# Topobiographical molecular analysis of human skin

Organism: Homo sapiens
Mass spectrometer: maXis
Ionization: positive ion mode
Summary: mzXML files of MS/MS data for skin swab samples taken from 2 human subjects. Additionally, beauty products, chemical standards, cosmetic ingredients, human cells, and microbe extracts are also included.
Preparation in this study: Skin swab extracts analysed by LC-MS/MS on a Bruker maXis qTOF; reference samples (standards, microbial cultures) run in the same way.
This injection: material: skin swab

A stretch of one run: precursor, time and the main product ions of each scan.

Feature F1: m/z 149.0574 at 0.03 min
peak 105.0332 182 / peak 107.0502 70 / peak 110.9738 78 / peak 111.9793 60 / peak 122.0307 55 / peak 125.0359 102 / peak 130.0051 55 / peak 130.9715 68 / peak 132.0035 109 / peak 133.0043 49 / peak 136.9982 62 / peak 149.0591 1000

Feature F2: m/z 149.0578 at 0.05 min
peak 89.9402 70 / peak 105.0317 432 / peak 106.0328 58 / peak 107.0363 73 / peak 110.0103 64 / peak 119.0143 73 / peak 121.0290 73 / peak 128.9493 43 / peak 137.0261 58 / peak 149.0591 1000

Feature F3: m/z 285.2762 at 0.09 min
peak 97.0635 54 / peak 99.0796 49 / peak 103.0750 140 / peak 109.1030 56 / peak 111.1141 49 / peak 113.0596 49 / peak 117.0918 47 / peak 130.9987 49 / peak 134.0818 49 / peak 163.0729 54 / peak 179.0063 65 / peak 206.0518 58 / peak 211.0850 58 / peak 215.9802 54 / peak 226.0166 56 / peak 227.1988 49 / peak 235.1730 54 / peak 247.0857 56 / peak 251.1305 56 / peak 251.1998 56 / peak 265.2510 75 / peak 266.9941 49 / peak 267.0566 56 / peak 271.0900 51 / peak 283.0860 56 / peak 283.1473 79 / peak 283.2007 51 / peak 285.2755 1000

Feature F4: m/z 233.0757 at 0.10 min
peak 105.0342 42 / peak 114.9846 40 / peak 140.9852 85 / peak 141.0490 57 / peak 163.1508 40 / peak 174.9948 61 / peak 177.1653 49 / peak 188.0162 40 / peak 199.1306 40 / peak 199.9479 42 / peak 206.0378 44 / peak 209.0653 55 / peak 212.9699 44 / peak 213.1469 47 / peak 216.0126 44 / peak 218.0658 123 / peak 224.9541 49 / peak 231.1629 42 / peak 233.0771 1000

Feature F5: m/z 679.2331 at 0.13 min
peak 270.9332 53 / peak 279.9873 57 / peak 335.2141 46 / peak 337.1035 655 / peak 338.1065 187 / peak 339.1006 39 / peak 365.1345 1000 / peak 366.1365 247 / peak 367.1470 80 / peak 606.8381 46 / peak 635.1155 46 / peak 676.1777 43

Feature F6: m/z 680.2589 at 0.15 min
peak 105.0341 35 / peak 233.0740 37 / peak 243.0887 40 / peak 310.2444 33 / peak 337.1029 409 / peak 338.1082 176 / peak 339.1150 49 / peak 365.1342 1000 / peak 366.1351 234 / peak 366.6688 40 / peak 367.1457 63 / peak 368.4297 35 / peak 395.0102 37 / peak 433.0472 35 / peak 436.4132 49 / peak 512.0326 33 / peak 560.6324 35 / peak 574.1670 39 / peak 603.7120 47

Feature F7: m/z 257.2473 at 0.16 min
peak 105.0331 188 / peak 106.0348 66 / peak 117.0882 46 / peak 134.0656 76 / peak 137.1271 59 / peak 139.1121 73 / peak 141.0936 79 / peak 163.0734 284 / peak 167.1361 79 / peak 179.0036 73 / peak 183.9125 66 / peak 193.1578 73 / peak 199.0966 83 / peak 204.0417 66 / peak 213.9251 63 / peak 216.1203 66 / peak 219.1990 79 / peak 231.9218 83 / peak 232.0278 99 / peak 237.1526 102 / peak 239.1257 310 / peak 239.1961 69 / peak 240.1364 92 / peak 248.0960 66 / peak 257.2473 1000

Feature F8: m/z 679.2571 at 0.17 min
peak 150.0616 51 / peak 160.9916 73 / peak 270.8574 51 / peak 337.1041 578 / peak 338.1066 199 / peak 344.1638 73 / peak 365.1342 1000 / peak 366.1359 199 / peak 367.1331 104 / peak 496.5891 61 / peak 596.5130 58 / peak 608.0668 46 / peak 624.5168 51

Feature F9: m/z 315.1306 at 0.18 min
peak 95.0836 50 / peak 105.0336 267 / peak 106.0348 62 / peak 141.0865 53 / peak 149.0585 1000 / peak 150.0611 180 / peak 157.9987 62 / peak 163.0718 53 / peak 171.0320 58 / peak 174.9938 50 / peak 177.0882 46 / peak 178.0924 55 / peak 179.0089 70 / peak 219.0559 62 / peak 251.0862 62 / peak 270.1087 58 / peak 274.9497 46 / peak 283.2531 65 / peak 291.0284 46 / peak 295.0512 58 / peak 296.8640 50

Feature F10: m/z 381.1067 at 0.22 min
peak 156.0929 29 / peak 158.9925 30 / peak 192.0461 39 / peak 194.9971 34 / peak 200.0405 56 / peak 201.0117 30 / peak 202.9784 41 / peak 203.0520 383 / peak 204.0507 64 / peak 205.0001 33 / peak 259.0656 30 / peak 273.0098 40 / peak 281.0726 35 / peak 283.0125 31 / peak 290.0825 80 / peak 294.0722 36 / peak 299.0640 31 / peak 313.2031 45 / peak 323.1185 31 / peak 324.3491 31 / peak 325.2198 30 / peak 335.0284 82 / peak 336.0269 38 / peak 337.0382 43 / peak 340.2216 33 / peak 353.0431 50 / peak 355.0670 30 / peak 381.1085 1000

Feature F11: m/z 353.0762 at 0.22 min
peak 98.9728 74 / peak 101.0051 86 / peak 134.0266 89 / peak 136.0342 83 / peak 145.9812 74 / peak 152.9960 80 / peak 155.0203 133 / peak 156.0432 77 / peak 187.0427 74 / peak 193.9491 83 / peak 194.0155 86 / peak 203.0517 174 / peak 212.9929 80 / peak 214.0155 74 / peak 215.0201 80 / peak 219.0167 183 / peak 229.0023 142 / peak 231.9857 80 / peak 259.9688 86 / peak 261.0269 112 / peak 261.9440 83 / peak 264.0766 460 / peak 265.0791 195 / peak 272.0612 233 / peak 282.0868 89 / peak 304.0563 86 / peak 351.2061 103 / peak 353.0795 1000

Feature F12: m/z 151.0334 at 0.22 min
peak 98.9738 282 / peak 101.0091 120 / peak 110.0080 813 / peak 110.9755 109 / peak 111.0081 271 / peak 111.0303 85 / peak 112.0039 229 / peak 119.0159 257 / peak 120.0142 92 / peak 121.0531 88 / peak 124.0242 141 / peak 128.0196 1000 / peak 129.0190 253 / peak 130.0203 194 / peak 131.0184 99 / peak 132.1002 106 / peak 134.0473 88 / peak 137.0265 732 / peak 138.0321 81 / peak 139.0208 99 / peak 139.0419 95 / peak 140.0330 88 / peak 143.0535 102 / peak 144.0324 81 / peak 145.8539 81 / peak 146.0299 253 / peak 149.0552 81 / peak 151.0356 144

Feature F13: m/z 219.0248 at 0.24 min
peak 97.0282 38 / peak 98.0039 25 / peak 98.9760 67 / peak 102.0099 25 / peak 110.9751 33 / peak 120.0184 18 / peak 143.0200 21 / peak 146.9989 19 / peak 156.0182 19 / peak 161.0226 36 / peak 162.0028 21 / peak 164.0304 21 / peak 169.0384 19 / peak 170.9937 22 / peak 177.0009 21 / peak 182.0294 27 / peak 185.0439 20 / peak 189.0079 19 / peak 191.0390 180 / peak 192.0502 33 / peak 194.0375 24 / peak 200.0427 550 / peak 200.0820 24 / peak 201.0457 27 / peak 203.0437 49 / peak 209.0481 88 / peak 212.0855 19 / peak 219.0254 1000

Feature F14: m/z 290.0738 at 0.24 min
peak 98.9752 42 / peak 110.9748 59 / peak 158.9951 31 / peak 161.0283 27 / peak 164.0341 24 / peak 170.9971 34 / peak 173.0275 25 / peak 189.0074 24 / peak 191.0378 81 / peak 200.0429 1000 / peak 201.0050 26 / peak 201.0480 106 / peak 202.0403 46 / peak 203.0394 25 / peak 209.0485 148 / peak 218.0525 21 / peak 249.0438 76 / peak 272.0611 26 / peak 281.0688 27 / peak 290.0740 186

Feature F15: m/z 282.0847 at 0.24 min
peak 126.0292 26 / peak 127.0371 39 / peak 143.0172 58 / peak 144.0252 26 / peak 155.0173 37 / peak 156.0201 31 / peak 161.0265 35 / peak 173.0288 45 / peak 183.0486 175 / peak 184.0482 60 / peak 185.0285 54 / peak 191.0377 36 / peak 192.0545 1000 / peak 193.0547 230 / peak 194.0592 26 / peak 201.0594 76 / peak 207.0660 26 / peak 210.0319 26 / peak 221.0494 31 / peak 233.0484 31 / peak 257.0438 28 / peak 263.0583 30 / peak 264.0726 70 / peak 265.0241 89 / peak 273.0814 88 / peak 274.0809 26 / peak 280.0899 38 / peak 282.0866 170

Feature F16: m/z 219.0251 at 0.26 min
peak 93.0186 12 / peak 97.0234 10 / peak 98.9747 27 / peak 110.9760 14 / peak 113.0124 14 / peak 122.9724 16 / peak 123.0099 11 / peak 123.0319 14 / peak 124.9935 12 / peak 128.0212 15 / peak 139.9788 14 / peak 152.9812 10 / peak 155.0222 13 / peak 160.9563 10 / peak 170.0273 15 / peak 170.9957 10 / peak 177.0065 14 / peak 189.0081 10 / peak 191.0370 65 / peak 193.0032 11 / peak 200.0429 130 / peak 200.1022 10 / peak 201.0560 13 / peak 201.1150 11 / peak 202.0814 11 / peak 203.0510 37 / peak 209.0479 36 / peak 219.0257 1000

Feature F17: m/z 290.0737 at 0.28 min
peak 98.9760 31 / peak 99.0420 43 / peak 101.0045 33 / peak 110.9732 39 / peak 119.0159 99 / peak 127.0476 47 / peak 128.9825 36 / peak 129.0311 37 / peak 130.0490 60 / peak 131.0170 42 / peak 137.0151 41 / peak 143.0048 35 / peak 158.9946 42 / peak 161.0287 37 / peak 170.9938 32 / peak 182.9945 57 / peak 189.0045 33 / peak 191.0374 79 / peak 200.0430 1000 / peak 201.0493 170 / peak 202.0400 87 / peak 209.0497 73 / peak 213.0066 45 / peak 219.0194 32 / peak 267.0567 36 / peak 272.1213 47 / peak 281.0715 77 / peak 290.0762 213

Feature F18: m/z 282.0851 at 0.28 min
peak 97.0289 85 / peak 115.0378 89 / peak 127.0482 57 / peak 143.0168 106 / peak 155.0178 101 / peak 161.0296 57 / peak 167.0164 97 / peak 173.0276 62 / peak 179.0176 75 / peak 183.0495 252 / peak 185.0279 95 / peak 192.0549 1000 / peak 193.0568 229 / peak 197.0235 71 / peak 200.0450 83 / peak 201.0605 132 / peak 203.0374 50 / peak 216.1246 71 / peak 217.1250 89 / peak 223.0644 59 / peak 262.1270 240 / peak 263.0576 61 / peak 264.0768 160 / peak 265.0207 68 / peak 273.0865 80 / peak 280.0896 50 / peak 280.1389 200 / peak 282.0817 226

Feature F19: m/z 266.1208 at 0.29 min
peak 97.0283 93 / peak 98.0608 80 / peak 112.0718 47 / peak 113.0294 36 / peak 116.0702 84 / peak 122.0675 57 / peak 128.9995 34 / peak 143.0582 43 / peak 144.0601 61 / peak 146.0918 37 / peak 154.0454 36 / peak 156.0457 39 / peak 156.0730 39 / peak 177.0460 64 / peak 192.0533 90 / peak 194.0793 64 / peak 200.0478 56 / peak 201.0399 34 / peak 213.0974 40 / peak 230.1001 88 / peak 231.1105 43 / peak 234.1315 36 / peak 246.0651 34 / peak 246.1020 43 / peak 248.1116 526 / peak 249.1088 123 / peak 250.1132 48 / peak 266.1235 1000

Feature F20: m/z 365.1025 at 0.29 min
peak 98.9748 389 / peak 106.0474 250 / peak 126.0539 231 / peak 149.0430 241 / peak 155.0178 398 / peak 159.0326 241 / peak 168.1196 231 / peak 173.0756 352 / peak 183.0805 315 / peak 184.0779 241 / peak 185.0367 417 / peak 187.0616 259 / peak 191.0419 278 / peak 195.0610 241 / peak 200.0437 713 / peak 203.0497 287 / peak 208.0516 259 / peak 213.0567 278 / peak 264.0754 630 / peak 265.0674 278 / peak 273.0825 1000 / peak 274.0723 259 / peak 275.0695 704 / peak 282.0755 389 / peak 290.0741 639 / peak 293.0911 250 / peak 293.1286 241 / peak 363.0692 343

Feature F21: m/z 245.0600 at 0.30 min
peak 98.0572 60 / peak 112.0501 376 / peak 113.0350 339 / peak 128.0393 66 / peak 128.9859 74 / peak 137.0471 63 / peak 155.0507 77 / peak 156.0432 80 / peak 159.9843 63 / peak 170.0300 71 / peak 174.0353 63 / peak 182.0302 80 / peak 189.1695 74 / peak 191.0389 74 / peak 192.0571 71 / peak 199.9505 66 / peak 200.0399 85 / peak 203.0509 595 / peak 204.0578 117 / peak 216.9983 66 / peak 226.0855 125 / peak 227.0671 71 / peak 227.0989 63 / peak 227.1360 91 / peak 228.0977 91 / peak 231.0630 83 / peak 243.1016 120 / peak 245.0625 1000

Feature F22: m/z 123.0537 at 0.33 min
peak 96.0445 32 / peak 104.0679 49 / peak 106.0309 26 / peak 109.0533 29 / peak 121.0393 81 / peak 121.0817 29 / peak 123.0548 1000

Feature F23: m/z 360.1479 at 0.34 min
peak 105.0322 296 / peak 106.0350 36 / peak 114.0570 36 / peak 123.0432 66 / peak 126.8476 33 / peak 127.0375 63 / peak 137.0751 31 / peak 145.0483 95 / peak 155.0250 31 / peak 158.9977 31 / peak 162.0764 36 / peak 163.0744 1000 / peak 164.0792 113 / peak 182.0805 72 / peak 200.0399 37 / peak 215.0173 31 / peak 245.0526 37 / peak 261.0697 32 / peak 264.1078 32 / peak 272.0703 36 / peak 273.0881 35 / peak 282.0970 32 / peak 325.1131 221 / peak 326.1170 31 / peak 342.1370 39 / peak 343.1506 64 / peak 358.1638 55 / peak 360.1498 40

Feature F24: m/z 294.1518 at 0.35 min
peak 112.0393 67 / peak 115.0357 67 / peak 121.0357 69 / peak 127.0371 94 / peak 130.0476 106 / peak 131.0262 81 / peak 144.1018 67 / peak 149.0018 72 / peak 154.0850 67 / peak 157.0458 83 / peak 160.0600 69 / peak 161.0669 128 / peak 164.0128 72 / peak 197.0152 69 / peak 203.0493 106 / peak 206.0183 103 / peak 212.1309 108 / peak 218.9945 67 / peak 230.1373 342 / peak 236.0552 75 / peak 249.0541 67 / peak 256.0984 69 / peak 258.1298 128 / peak 272.0666 72 / peak 276.1431 1000 / peak 277.1458 106 / peak 292.1385 100 / peak 294.1562 369

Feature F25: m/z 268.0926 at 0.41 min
peak 95.0817 78 / peak 101.0664 82 / peak 107.0692 93 / peak 125.9512 78 / peak 136.0612 1000 / peak 137.0432 86 / peak 137.0632 144 / peak 138.0426 90 / peak 140.0353 82 / peak 151.0744 93 / peak 155.0587 109 / peak 155.1107 82 / peak 162.0803 93 / peak 167.0257 101 / peak 177.0724 90 / peak 189.1339 82 / peak 193.0447 86 / peak 201.0201 82 / peak 208.1375 101 / peak 211.0243 101 / peak 217.0480 82 / peak 221.0734 121 / peak 223.0495 90 / peak 248.1024 140 / peak 249.0444 90 / peak 249.1244 93 / peak 249.1495 140 / peak 266.1101 86

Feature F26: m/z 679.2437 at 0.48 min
peak 214.9999 38 / peak 286.0881 44 / peak 294.9561 48 / peak 308.0390 38 / peak 328.9559 38 / peak 334.1508 48 / peak 337.1049 744 / peak 338.1096 76 / peak 339.1002 32 / peak 358.0518 58 / peak 365.1357 1000 / peak 365.4177 44 / peak 366.1388 290 / peak 367.1362 34 / peak 424.0917 40 / peak 424.1245 40 / peak 473.1744 38 / peak 555.9307 46 / peak 566.9918 38 / peak 571.1702 38

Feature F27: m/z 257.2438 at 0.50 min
peak 105.0341 90 / peak 111.0093 76 / peak 114.0553 83 / peak 117.0912 133 / peak 123.0407 76 / peak 139.0348 113 / peak 140.0658 80 / peak 156.0009 93 / peak 160.9916 90 / peak 163.0748 588 / peak 165.0709 83 / peak 168.0860 116 / peak 173.0585 90 / peak 187.0425 96 / peak 191.0224 80 / peak 201.1808 76 / peak 204.0560 76 / peak 212.1232 80 / peak 216.9787 123 / peak 225.1566 86 / peak 227.0600 103 / peak 239.0302 80 / peak 239.1265 362 / peak 241.1447 116 / peak 241.1866 96 / peak 242.0643 90 / peak 255.1529 80 / peak 257.2456 1000

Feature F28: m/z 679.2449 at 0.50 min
peak 76.9136 63 / peak 106.0287 63 / peak 113.0695 66 / peak 161.9896 55 / peak 173.0426 80 / peak 197.0708 66 / peak 209.0793 60 / peak 245.0803 63 / peak 304.9512 55 / peak 317.0113 52 / peak 337.1027 580 / peak 338.1030 148 / peak 340.1150 60 / peak 345.0533 63 / peak 365.1338 1000 / peak 366.1399 201 / peak 366.1806 74 / peak 367.1367 146 / peak 381.0023 66 / peak 392.8791 55 / peak 439.0251 41 / peak 445.1910 60 / peak 461.5604 63 / peak 463.0609 66 / peak 472.6505 52 / peak 473.1390 55 / peak 560.0579 58

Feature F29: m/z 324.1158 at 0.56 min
peak 104.1058 62 / peak 115.0464 55 / peak 121.0607 55 / peak 124.0065 52 / peak 147.0377 57 / peak 149.0586 83 / peak 150.0648 90 / peak 179.0703 52 / peak 189.9799 55 / peak 192.0749 1000 / peak 193.0788 80 / peak 194.0517 97 / peak 195.0444 62 / peak 213.0452 62 / peak 232.9861 62 / peak 252.9519 57 / peak 267.0723 60 / peak 267.2617 110 / peak 282.0001 52 / peak 283.2585 85 / peak 285.2795 190 / peak 286.2685 55 / peak 286.3033 62 / peak 292.1152 62 / peak 303.2854 55 / peak 306.0427 55 / peak 316.6861 62 / peak 324.1169 130

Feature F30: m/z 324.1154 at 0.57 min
peak 110.0708 60 / peak 118.0900 65 / peak 149.0588 115 / peak 150.0647 83 / peak 164.0255 53 / peak 165.1631 53 / peak 167.1003 55 / peak 169.0825 58 / peak 172.9460 53 / peak 184.0693 53 / peak 186.9013 63 / peak 192.0762 1000 / peak 193.0795 158 / peak 195.9784 65 / peak 200.0546 63 / peak 210.0753 68 / peak 233.0346 58 / peak 240.9677 58 / peak 253.0751 65 / peak 259.0465 65 / peak 265.0519 55 / peak 265.0843 58 / peak 267.2698 148 / peak 271.0814 58 / peak 285.2766 135 / peak 286.2738 93 / peak 322.1365 55 / peak 324.1166 88

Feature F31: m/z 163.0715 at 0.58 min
peak 103.0528 69 / peak 105.0338 589 / peak 106.0365 116 / peak 109.0221 76 / peak 110.9717 69 / peak 113.9571 80 / peak 118.0629 76 / peak 120.0781 149 / peak 127.0422 73 / peak 128.0416 84 / peak 131.0492 51 / peak 134.9419 84 / peak 141.0229 84 / peak 145.0483 164 / peak 152.0483 76 / peak 161.0321 95 / peak 163.0749 1000

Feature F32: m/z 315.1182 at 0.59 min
peak 95.0914 40 / peak 105.0329 415 / peak 106.0349 33 / peak 129.0988 36 / peak 136.9331 33 / peak 141.1079 35 / peak 149.0592 1000 / peak 150.0642 122 / peak 155.0365 35 / peak 157.0457 47 / peak 157.0806 40 / peak 157.0980 43 / peak 163.0720 35 / peak 168.9946 33 / peak 197.0821 33 / peak 208.0286 43 / peak 215.0230 33 / peak 224.0573 40 / peak 224.0781 42 / peak 227.0371 36 / peak 233.0134 49 / peak 243.9877 35 / peak 244.9715 36 / peak 257.0695 45 / peak 262.0148 35 / peak 263.0424 35 / peak 275.0654 71 / peak 297.0767 35

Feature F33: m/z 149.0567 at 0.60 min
peak 89.9383 65 / peak 95.0507 62 / peak 105.0326 267 / peak 106.0360 72 / peak 115.0325 68 / peak 115.9994 72 / peak 128.0573 75 / peak 128.9769 62 / peak 129.0243 62 / peak 129.0559 68 / peak 131.0454 52 / peak 131.0743 72 / peak 132.0041 75 / peak 135.1059 78 / peak 149.0585 1000

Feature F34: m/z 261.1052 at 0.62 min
peak 146.9943 741 / peak 149.0624 852 / peak 152.9960 778 / peak 153.0502 778 / peak 155.0638 704 / peak 167.0669 704 / peak 173.0113 704 / peak 179.0437 741 / peak 197.0067 889 / peak 198.0154 778 / peak 202.9982 852 / peak 207.1321 852 / peak 225.1405 815 / peak 227.1270 741 / peak 228.1619 852 / peak 230.0758 704 / peak 241.0664 1000 / peak 242.1047 889 / peak 246.0743 815 / peak 246.1367 741 / peak 252.1429 741 / peak 253.0625 778 / peak 259.0903 704

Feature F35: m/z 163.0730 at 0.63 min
peak 101.0604 69 / peak 105.0335 321 / peak 106.0390 60 / peak 118.9493 86 / peak 120.0817 115 / peak 127.0389 54 / peak 127.0748 175 / peak 132.0407 77 / peak 137.0657 54 / peak 139.0044 75 / peak 139.0513 54 / peak 139.9778 63 / peak 141.9861 72 / peak 149.9716 60 / peak 151.0643 66 / peak 153.0427 77 / peak 161.0598 72 / peak 163.0738 1000

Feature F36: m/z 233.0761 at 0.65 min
peak 105.0344 62 / peak 107.0486 47 / peak 117.0531 47 / peak 131.9585 64 / peak 140.9898 49 / peak 143.0392 47 / peak 154.9870 47 / peak 157.0805 47 / peak 160.0597 58 / peak 160.9897 51 / peak 165.0021 60 / peak 173.0139 49 / peak 173.0793 51 / peak 178.9970 49 / peak 187.1257 76 / peak 189.0738 51 / peak 199.1360 71 / peak 200.1360 71 / peak 201.1147 58 / peak 205.9634 53 / peak 209.0334 87 / peak 209.0614 56 / peak 211.0446 58 / peak 212.0133 49 / peak 213.1205 53 / peak 217.1054 109 / peak 224.0870 49 / peak 233.0778 1000

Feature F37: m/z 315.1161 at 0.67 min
peak 91.0580 36 / peak 93.0686 46 / peak 105.0321 140 / peak 107.0342 37 / peak 111.0115 32 / peak 117.0015 34 / peak 128.9859 39 / peak 149.0587 1000 / peak 150.0594 140 / peak 177.0964 36 / peak 204.0022 34 / peak 221.0351 44 / peak 245.0276 34 / peak 269.0840 51 / peak 289.0582 32 / peak 291.9045 39 / peak 297.0943 24 / peak 313.0880 37 / peak 313.1561 64 / peak 313.2528 44

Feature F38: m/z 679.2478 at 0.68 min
peak 105.0300 27 / peak 163.0695 28 / peak 194.0101 27 / peak 224.1079 27 / peak 225.9182 27 / peak 239.0919 30 / peak 259.0273 28 / peak 261.1178 27 / peak 334.1614 27 / peak 337.1049 624 / peak 338.1029 199 / peak 339.1166 62 / peak 341.0215 27 / peak 342.3041 30 / peak 344.1715 26 / peak 357.0478 31 / peak 365.0831 26 / peak 365.1347 1000 / peak 366.1384 424 / peak 367.1441 37 / peak 405.1867 27 / peak 514.5732 27 / peak 524.0831 28 / peak 541.6508 34 / peak 561.0234 30 / peak 568.0760 30 / peak 599.5525 30 / peak 616.0012 27

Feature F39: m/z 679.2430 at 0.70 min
peak 213.1088 37 / peak 334.1347 42 / peak 337.1042 593 / peak 337.1870 22 / peak 338.1070 179 / peak 339.1049 27 / peak 344.1592 39 / peak 365.1341 1000 / peak 366.1392 174 / peak 367.1298 30 / peak 377.9775 51 / peak 415.0707 41 / peak 465.0139 35 / peak 496.0312 42 / peak 502.2497 39 / peak 533.0736 32 / peak 546.0968 41 / peak 562.0735 37 / peak 585.3011 37

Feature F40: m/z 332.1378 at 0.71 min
peak 105.0334 189 / peak 106.0369 33 / peak 127.0760 29 / peak 129.0513 29 / peak 137.0576 90 / peak 145.0602 27 / peak 149.0590 1000 / peak 150.0614 104 / peak 155.0351 27 / peak 169.0565 33 / peak 171.0634 30 / peak 185.0791 32 / peak 194.9359 35 / peak 196.9257 32 / peak 253.1761 38 / peak 262.9713 27 / peak 269.0185 36 / peak 284.0736 45 / peak 289.0072 27 / peak 296.1793 27 / peak 315.1211 27 / peak 316.1376 30 / peak 330.1212 32

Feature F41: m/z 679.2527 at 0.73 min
peak 105.0332 58 / peak 106.0369 47 / peak 151.1107 51 / peak 160.9917 49 / peak 281.0658 49 / peak 305.9624 53 / peak 337.1046 652 / peak 338.1069 118 / peak 339.1080 69 / peak 340.1224 47 / peak 342.0464 42 / peak 343.1615 53 / peak 365.1335 1000 / peak 365.9305 49 / peak 366.1359 252 / peak 367.1423 149 / peak 368.1473 51 / peak 391.1197 45 / peak 413.2905 45 / peak 479.0737 49 / peak 514.5820 53 / peak 567.3462 42 / peak 588.5621 56

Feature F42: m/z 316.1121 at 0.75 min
peak 105.0317 208 / peak 106.0349 70 / peak 107.0322 37 / peak 129.0470 39 / peak 133.0204 39 / peak 149.0591 1000 / peak 150.0630 218 / peak 157.0826 78 / peak 169.0050 37 / peak 182.0088 43 / peak 183.0979 31 / peak 193.0310 43 / peak 197.0139 51 / peak 197.1631 53 / peak 210.9667 37 / peak 226.9982 41 / peak 259.0562 41 / peak 259.9818 45 / peak 274.8677 39 / peak 286.0510 37 / peak 291.0526 37 / peak 296.9994 43

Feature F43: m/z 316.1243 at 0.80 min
peak 105.0327 171 / peak 106.0361 52 / peak 138.0498 52 / peak 147.0739 52 / peak 149.0588 1000 / peak 150.0625 158 / peak 151.0547 52 / peak 157.0856 59 / peak 158.0889 62 / peak 166.9925 49 / peak 168.0656 64 / peak 177.0910 57 / peak 184.1043 49 / peak 190.0402 52 / peak 211.0939 52 / peak 223.1239 57 / peak 233.0469 47 / peak 245.8656 64 / peak 248.9835 54 / peak 258.0844 47 / peak 267.9731 47 / peak 279.9074 49 / peak 287.0607 47 / peak 314.2038 49

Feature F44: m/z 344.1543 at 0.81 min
peak 105.0333 384 / peak 106.0357 74 / peak 137.0239 40 / peak 157.0818 40 / peak 163.0750 1000 / peak 164.0800 153 / peak 171.0713 52 / peak 173.0480 40 / peak 259.0691 36 / peak 276.9946 38 / peak 283.1064 40 / peak 295.0790 36 / peak 319.0681 36 / peak 341.2384 48 / peak 341.2714 38

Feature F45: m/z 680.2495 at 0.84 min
peak 160.9942 55 / peak 295.0650 59 / peak 337.1030 710 / peak 338.1075 96 / peak 365.1334 1000 / peak 365.1924 39 / peak 366.1369 202 / peak 367.1436 110 / peak 377.0351 44 / peak 383.0892 42 / peak 407.9605 42 / peak 409.0535 42 / peak 417.0539 53 / peak 537.0102 53 / peak 538.1257 44 / peak 561.5128 53 / peak 574.7672 46

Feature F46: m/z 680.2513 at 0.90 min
peak 274.9400 58 / peak 301.9659 66 / peak 317.0963 53 / peak 337.1008 466 / peak 338.1093 140 / peak 339.1075 101 / peak 340.2214 50 / peak 358.0664 61 / peak 365.1342 1000 / peak 366.1403 495 / peak 367.1448 148 / peak 410.4903 56 / peak 417.0742 56 / peak 421.1606 53 / peak 452.2368 53 / peak 470.5523 56 / peak 470.8629 58 / peak 533.5787 50 / peak 586.1384 53

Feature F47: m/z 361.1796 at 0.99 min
peak 105.0329 296 / peak 106.0390 38 / peak 123.0806 41 / peak 163.0747 1000 / peak 164.0749 110 / peak 166.0868 36 / peak 173.9908 39 / peak 200.0659 38 / peak 214.0331 43 / peak 215.0873 35 / peak 215.9629 38 / peak 225.1479 36 / peak 231.1024 36 / peak 233.0803 33 / peak 261.0536 31 / peak 261.1082 31 / peak 276.0457 39 / peak 280.0870 41 / peak 301.1031 31 / peak 355.1609 36 / peak 359.1812 38 / peak 361.1820 31

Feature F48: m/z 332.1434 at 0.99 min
peak 105.0326 366 / peak 107.0425 46 / peak 122.0813 53 / peak 149.0591 1000 / peak 150.0630 157 / peak 157.0877 53 / peak 169.0528 44 / peak 178.0290 70 / peak 204.0535 48 / peak 216.0067 53 / peak 219.0063 51 / peak 226.1634 46 / peak 244.1136 51 / peak 258.0428 58 / peak 271.1721 61 / peak 273.0644 53 / peak 277.1733 56 / peak 291.1408 56 / peak 295.2361 51 / peak 297.0768 68 / peak 313.1299 51 / peak 315.0784 51

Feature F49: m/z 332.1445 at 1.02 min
peak 105.0324 384 / peak 106.0361 41 / peak 149.0584 1000 / peak 150.0613 192 / peak 161.0195 45 / peak 187.0862 41 / peak 199.0967 36 / peak 233.0721 38 / peak 237.8821 49 / peak 240.0519 43 / peak 259.0432 38 / peak 261.0470 36 / peak 263.0843 45 / peak 291.0626 45 / peak 314.8593 38 / peak 330.1574 53

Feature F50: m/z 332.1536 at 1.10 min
peak 105.0319 154 / peak 106.0370 69 / peak 121.0641 35 / peak 123.0542 29 / peak 130.9966 35 / peak 149.0586 1000 / peak 149.1062 39 / peak 150.0634 122 / peak 151.0642 33 / peak 213.9574 32 / peak 214.0941 32 / peak 223.0824 32 / peak 237.0275 30 / peak 239.0213 41 / peak 243.0586 29 / peak 246.0215 32 / peak 247.0047 29 / peak 253.1132 41 / peak 261.0183 30 / peak 261.0440 29 / peak 261.0954 32 / peak 261.9603 32 / peak 262.0246 38 / peak 299.0264 29

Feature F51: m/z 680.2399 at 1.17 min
peak 91.1150 46 / peak 159.8713 51 / peak 278.9968 60 / peak 317.1179 46 / peak 337.1031 586 / peak 338.1082 82 / peak 339.1140 40 / peak 365.1346 1000 / peak 365.7294 49 / peak 366.1356 195 / peak 367.1508 31 / peak 368.1439 44 / peak 447.0730 46 / peak 460.8907 42 / peak 493.5112 42 / peak 528.4208 53 / peak 550.9821 46
